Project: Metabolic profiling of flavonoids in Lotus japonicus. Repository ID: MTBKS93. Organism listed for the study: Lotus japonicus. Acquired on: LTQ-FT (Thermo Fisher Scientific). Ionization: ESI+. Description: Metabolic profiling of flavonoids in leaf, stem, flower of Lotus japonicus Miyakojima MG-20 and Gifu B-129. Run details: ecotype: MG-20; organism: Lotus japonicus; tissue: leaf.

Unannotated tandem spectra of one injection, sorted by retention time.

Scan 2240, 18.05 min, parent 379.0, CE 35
309.9; I=100 | 310.9; I=13 | 311.9; I=29

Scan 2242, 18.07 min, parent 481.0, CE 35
438.0; I=17 | 439.0; I=14 | 440.0; I=100 | 441.0; I=18 | 456.7; I=5 | 457.5; I=16

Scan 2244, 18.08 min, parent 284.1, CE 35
89.1; I=13 | 133.0; I=9 | 137.2; I=58 | 138.2; I=9 | 165.4; I=10 | 166.1; I=100 | 182.1; I=17 | 185.1; I=33 | 201.5; I=30 | 221.1; I=25 | 233.4; I=42 | 234.3; I=31 | 239.2; I=100 | 240.1; I=18 | 242.1; I=10 | 243.2; I=12 | 247.3; I=23 | 257.0; I=9 | 262.5; I=16 | 265.3; I=39 | 266.4; I=24 | 267.1; I=54

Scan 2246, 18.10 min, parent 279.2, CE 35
162.9; I=4 | 180.0; I=8 | 204.9; I=11 | 233.0; I=5 | 237.0; I=14 | 239.1; I=6 | 242.3; I=4 | 262.1; I=100 | 263.2; I=9 | 266.0; I=5

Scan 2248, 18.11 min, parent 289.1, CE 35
127.0; I=100 | 128.2; I=4 | 249.1; I=10 | 270.0; I=4

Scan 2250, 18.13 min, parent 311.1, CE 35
149.0; I=82 | 176.9; I=8 | 185.1; I=100 | 202.0; I=12 | 203.9; I=21 | 209.1; I=14 | 235.2; I=12 | 240.1; I=7 | 244.2; I=22 | 245.4; I=6 | 246.0; I=72 | 247.0; I=13 | 248.1; I=8 | 268.0; I=35 | 269.0; I=7 | 270.0; I=13 | 282.0; I=80 | 283.0; I=9 | 284.1; I=25 | 289.2; I=7 | 292.5; I=9 | 301.6; I=9

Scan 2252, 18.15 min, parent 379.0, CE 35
309.9; I=100 | 310.9; I=13 | 311.9; I=27

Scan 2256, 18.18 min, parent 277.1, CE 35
140.1; I=4 | 145.1; I=6 | 163.0; I=21 | 180.0; I=18 | 237.0; I=16 | 259.4; I=17 | 260.1; I=100 | 261.2; I=5

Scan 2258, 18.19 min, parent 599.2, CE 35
311.0; I=100

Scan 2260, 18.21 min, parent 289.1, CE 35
127.0; I=100

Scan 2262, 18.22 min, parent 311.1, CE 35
149.0; I=97 | 150.1; I=5 | 185.1; I=100 | 204.1; I=5 | 244.2; I=10 | 246.1; I=14 | 247.2; I=6 | 268.2; I=7 | 282.0; I=23 | 283.1; I=5 | 284.1; I=7 | 293.3; I=5

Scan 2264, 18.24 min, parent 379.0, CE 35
310.0; I=100 | 311.0; I=15 | 311.9; I=28

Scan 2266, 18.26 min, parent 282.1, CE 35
88.0; I=14 | 120.1; I=30 | 185.1; I=46 | 195.0; I=33 | 201.0; I=82 | 218.3; I=17 | 225.4; I=16 | 232.4; I=100 | 233.4; I=82 | 235.3; I=25 | 236.4; I=20 | 240.1; I=35 | 241.1; I=27 | 246.3; I=16 | 247.2; I=39 | 250.2; I=15 | 250.9; I=15 | 262.0; I=27 | 262.9; I=26 | 264.2; I=17 | 265.2; I=16 | 274.5; I=21

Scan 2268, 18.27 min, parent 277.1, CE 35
162.9; I=19 | 180.1; I=15 | 237.0; I=6 | 260.1; I=100 | 261.1; I=9

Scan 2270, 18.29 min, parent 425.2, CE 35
166.1; I=100 | 293.9; I=9 | 295.7; I=6

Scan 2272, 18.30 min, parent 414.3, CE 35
166.0; I=22 | 173.0; I=7 | 249.1; I=100

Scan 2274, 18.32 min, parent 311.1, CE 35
148.9; I=97 | 150.0; I=8 | 185.1; I=100 | 186.2; I=5 | 204.0; I=11 | 210.2; I=4 | 244.1; I=11 | 246.0; I=24 | 247.1; I=10 | 248.2; I=5 | 253.0; I=7 | 268.0; I=20 | 282.0; I=40 | 283.0; I=4 | 284.1; I=15 | 293.2; I=6 | 300.9; I=7

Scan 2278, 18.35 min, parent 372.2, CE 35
120.1; I=22 | 166.1; I=100 | 167.2; I=8 | 207.1; I=12 | 326.0; I=9

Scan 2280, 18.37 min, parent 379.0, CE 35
309.9; I=100 | 310.9; I=12 | 312.0; I=27

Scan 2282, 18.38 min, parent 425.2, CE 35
166.1; I=100

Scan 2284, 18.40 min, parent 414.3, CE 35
166.1; I=24 | 173.0; I=6 | 249.1; I=100

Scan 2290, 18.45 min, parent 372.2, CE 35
120.1; I=20 | 166.1; I=100 | 167.1; I=8 | 207.1; I=11 | 326.0; I=6

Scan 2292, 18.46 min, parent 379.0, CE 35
309.9; I=100 | 310.9; I=13 | 312.0; I=29

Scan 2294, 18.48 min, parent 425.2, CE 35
166.1; I=100

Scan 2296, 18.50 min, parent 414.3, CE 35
166.1; I=22 | 173.0; I=7 | 249.0; I=100

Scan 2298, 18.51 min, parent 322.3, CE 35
146.1; I=100 | 193.0; I=12 | 249.0; I=12 | 254.1; I=6 | 256.2; I=4 | 275.1; I=5 | 277.1; I=4 | 278.2; I=5 | 280.1; I=8 | 281.1; I=14 | 303.1; I=13 | 304.2; I=21 | 305.0; I=36 | 313.8; I=4

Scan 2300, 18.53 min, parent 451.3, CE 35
166.1; I=50 | 287.1; I=48 | 288.2; I=27 | 303.2; I=58 | 320.4; I=39 | 322.3; I=48 | 352.2; I=27 | 369.6; I=28 | 393.4; I=29 | 394.7; I=33 | 404.1; I=69 | 405.0; I=51 | 406.1; I=49 | 408.3; I=30 | 408.9; I=37 | 409.8; I=27 | 429.4; I=28 | 431.3; I=52 | 432.1; I=100 | 432.8; I=67 | 434.3; I=29 | 440.8; I=47

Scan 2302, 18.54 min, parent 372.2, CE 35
120.1; I=22 | 166.1; I=100 | 167.1; I=6 | 207.0; I=9 | 326.1; I=6 | 327.1; I=5

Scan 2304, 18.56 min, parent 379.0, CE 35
310.0; I=100 | 311.0; I=13 | 312.0; I=32

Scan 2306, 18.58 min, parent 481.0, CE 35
438.0; I=31 | 439.2; I=17 | 440.0; I=100 | 441.0; I=20 | 456.9; I=5 | 457.6; I=12

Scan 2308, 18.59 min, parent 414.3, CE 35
166.1; I=24 | 173.0; I=6 | 249.0; I=100

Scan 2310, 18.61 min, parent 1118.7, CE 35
338.8; I=8 | 575.0; I=8 | 666.1; I=13 | 681.5; I=9 | 811.0; I=10 | 859.5; I=28 | 860.8; I=10 | 909.5; I=10 | 951.7; I=12 | 953.0; I=12 | 972.7; I=7 | 1013.7; I=8 | 1043.2; I=15 | 1050.9; I=11 | 1056.1; I=24 | 1071.0; I=11 | 1072.5; I=11 | 1073.2; I=16 | 1080.6; I=15 | 1099.1; I=8 | 1099.9; I=15 | 1101.4; I=100

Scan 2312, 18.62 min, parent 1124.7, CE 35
994.6; I=5 | 995.6; I=5 | 1065.6; I=100 | 1066.7; I=63 | 1067.6; I=20 | 1068.7; I=5 | 1105.6; I=23 | 1106.6; I=16 | 1107.7; I=5

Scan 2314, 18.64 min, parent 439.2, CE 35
242.2; I=7 | 260.1; I=100 | 324.9; I=19 | 344.0; I=4 | 349.0; I=26 | 373.2; I=7 | 392.0; I=5 | 392.9; I=8 | 396.9; I=4 | 402.7; I=5 | 419.7; I=5 | 420.5; I=4 | 421.5; I=21 | 422.1; I=75

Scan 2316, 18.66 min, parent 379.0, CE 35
309.9; I=100 | 310.9; I=15 | 311.9; I=27

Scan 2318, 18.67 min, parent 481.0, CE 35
437.9; I=28 | 439.0; I=12 | 440.0; I=100 | 441.0; I=17 | 455.6; I=4 | 457.6; I=14

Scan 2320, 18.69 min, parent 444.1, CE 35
282.1; I=100 | 283.1; I=11 | 312.3; I=4 | 324.1; I=5 | 329.1; I=4 | 347.1; I=27 | 348.2; I=5 | 350.7; I=8 | 351.4; I=4 | 360.0; I=4 | 363.2; I=26 | 364.2; I=5 | 378.9; I=5 | 386.3; I=6 | 397.3; I=8 | 398.4; I=6 | 399.1; I=4 | 402.2; I=10 | 425.0; I=8 | 426.1; I=9 | 427.2; I=10 | 434.7; I=7

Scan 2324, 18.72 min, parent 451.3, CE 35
203.0; I=33 | 204.2; I=58 | 288.2; I=42 | 303.2; I=51 | 304.9; I=27 | 337.0; I=37 | 371.0; I=26 | 390.6; I=32 | 404.0; I=54 | 405.1; I=37 | 406.0; I=36 | 407.1; I=40 | 409.1; I=50 | 410.1; I=36 | 416.6; I=28 | 426.4; I=39 | 431.7; I=47 | 432.5; I=63 | 433.2; I=100 | 434.3; I=50 | 435.1; I=33 | 441.0; I=29

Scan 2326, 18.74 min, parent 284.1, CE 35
153.1; I=14 | 184.9; I=14 | 201.6; I=12 | 203.1; I=10 | 204.3; I=9 | 213.2; I=14 | 220.5; I=12 | 223.1; I=11 | 230.8; I=10 | 233.2; I=17 | 237.1; I=13 | 238.1; I=14 | 239.1; I=100 | 241.1; I=10 | 242.1; I=13 | 243.1; I=29 | 248.4; I=10 | 263.6; I=10 | 265.1; I=38 | 266.3; I=32 | 267.1; I=69 | 275.8; I=8

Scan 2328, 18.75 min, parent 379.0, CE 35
309.9; I=100 | 310.9; I=15 | 311.9; I=30

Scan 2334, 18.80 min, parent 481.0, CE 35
438.0; I=20 | 439.1; I=20 | 440.0; I=100 | 441.0; I=19 | 457.5; I=16

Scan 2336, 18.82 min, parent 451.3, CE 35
229.1; I=28 | 246.1; I=100 | 247.2; I=61 | 300.5; I=21 | 319.2; I=28 | 320.3; I=36 | 321.1; I=43 | 350.9; I=52 | 401.6; I=24 | 403.8; I=23 | 404.9; I=49 | 406.0; I=55 | 407.2; I=22 | 409.0; I=31 | 409.8; I=29 | 414.6; I=31 | 415.8; I=25 | 427.7; I=21 | 432.0; I=79 | 433.0; I=48 | 434.2; I=40 | 442.3; I=21

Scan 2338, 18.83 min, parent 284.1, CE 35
123.1; I=10 | 169.0; I=10 | 177.1; I=10 | 185.2; I=34 | 189.4; I=9 | 201.8; I=23 | 203.1; I=18 | 223.3; I=12 | 225.3; I=11 | 234.3; I=22 | 236.6; I=11 | 238.2; I=25 | 239.1; I=100 | 241.1; I=20 | 242.1; I=17 | 243.1; I=14 | 247.3; I=17 | 263.0; I=25 | 265.2; I=25 | 266.4; I=29 | 267.1; I=41 | 275.3; I=12

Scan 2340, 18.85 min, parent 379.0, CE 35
309.9; I=100 | 310.9; I=14 | 312.0; I=30

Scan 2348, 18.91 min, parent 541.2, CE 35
282.2; I=100 | 409.8; I=14 | 410.7; I=7 | 491.3; I=8 | 509.8; I=5

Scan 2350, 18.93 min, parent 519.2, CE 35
259.9; I=100 | 325.0; I=24 | 356.9; I=7 | 388.2; I=5 | 389.4; I=5 | 390.4; I=6 | 421.0; I=11 | 421.7; I=75 | 439.3; I=23 | 498.3; I=5 | 500.1; I=5 | 501.1; I=6

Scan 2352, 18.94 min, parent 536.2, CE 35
277.1; I=46 | 281.2; I=48 | 295.3; I=28 | 341.1; I=40 | 373.2; I=66 | 404.9; I=41 | 405.6; I=53 | 406.2; I=60 | 407.6; I=42 | 435.3; I=35 | 454.6; I=44 | 457.2; I=31 | 478.0; I=27 | 488.9; I=60 | 490.0; I=30 | 491.2; I=39 | 509.9; I=39 | 515.3; I=35 | 516.1; I=54 | 517.1; I=72 | 518.4; I=100 | 519.4; I=59

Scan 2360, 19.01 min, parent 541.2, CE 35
282.1; I=100 | 409.8; I=5

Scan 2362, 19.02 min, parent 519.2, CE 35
259.3; I=18 | 259.9; I=100 | 324.9; I=23 | 356.5; I=9 | 387.1; I=5 | 421.0; I=12 | 421.8; I=61

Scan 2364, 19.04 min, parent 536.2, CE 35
260.0; I=30 | 277.0; I=100 | 281.2; I=8 | 405.2; I=4 | 406.1; I=16 | 407.0; I=6 | 440.1; I=9 | 441.9; I=5 | 503.0; I=4 | 517.4; I=6 | 518.5; I=8 | 519.1; I=6

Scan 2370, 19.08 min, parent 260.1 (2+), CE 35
85.1; I=6 | 97.1; I=7 | 98.0; I=5 | 122.1; I=57 | 123.0; I=5 | 126.0; I=7 | 127.0; I=8 | 140.1; I=100 | 141.1; I=8 | 144.1; I=12 | 145.0; I=14 | 162.1; I=6 | 163.0; I=6 | 164.1; I=5 | 182.0; I=9 | 224.2; I=9 | 242.1; I=29

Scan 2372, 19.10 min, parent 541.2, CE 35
282.1; I=100 | 409.7; I=4

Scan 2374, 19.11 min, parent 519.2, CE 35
259.4; I=20 | 260.0; I=100 | 324.9; I=17 | 356.1; I=5 | 356.8; I=6 | 387.0; I=4 | 421.0; I=17 | 421.7; I=57

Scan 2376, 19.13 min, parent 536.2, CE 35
259.9; I=16 | 277.1; I=100 | 281.1; I=6 | 401.1; I=4 | 406.3; I=15 | 407.0; I=8 | 408.4; I=5 | 419.7; I=6 | 437.9; I=4 | 438.9; I=4 | 439.9; I=9 | 507.3; I=4 | 517.3; I=4 | 518.5; I=10 | 523.5; I=8 | 527.8; I=6

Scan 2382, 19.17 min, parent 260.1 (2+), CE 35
85.1; I=8 | 97.1; I=7 | 122.1; I=53 | 126.0; I=4 | 127.0; I=7 | 140.1; I=100 | 141.2; I=6 | 144.1; I=14 | 145.1; I=15 | 162.0; I=5 | 162.9; I=9 | 182.0; I=8 | 212.1; I=4 | 224.1; I=11 | 242.1; I=30

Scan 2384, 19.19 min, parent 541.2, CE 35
282.1; I=100

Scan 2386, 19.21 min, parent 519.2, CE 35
259.2; I=25 | 260.1; I=100 | 325.0; I=21 | 356.4; I=9 | 421.0; I=15 | 421.8; I=54

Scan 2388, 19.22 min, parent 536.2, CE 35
255.1; I=12 | 260.1; I=57 | 277.1; I=100 | 287.2; I=31 | 338.4; I=12 | 375.1; I=17 | 401.2; I=15 | 404.2; I=34 | 406.6; I=69 | 420.0; I=12 | 440.0; I=45 | 442.0; I=11 | 488.8; I=14 | 490.9; I=13 | 493.2; I=35 | 502.8; I=15 | 516.5; I=12 | 517.2; I=20 | 518.3; I=42 | 519.2; I=34 | 525.7; I=14 | 526.4; I=13

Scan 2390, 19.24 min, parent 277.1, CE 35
163.0; I=9 | 260.0; I=100 | 261.0; I=10

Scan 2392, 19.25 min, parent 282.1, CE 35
86.3; I=17 | 133.1; I=19 | 177.4; I=16 | 180.2; I=25 | 185.1; I=59 | 186.1; I=39 | 187.0; I=19 | 200.7; I=29 | 202.1; I=11 | 208.2; I=9 | 230.8; I=16 | 232.4; I=100 | 233.7; I=66 | 234.7; I=10 | 235.4; I=12 | 237.5; I=20 | 246.7; I=12 | 250.0; I=16 | 263.2; I=15 | 264.2; I=17 | 265.2; I=33 | 272.1; I=15
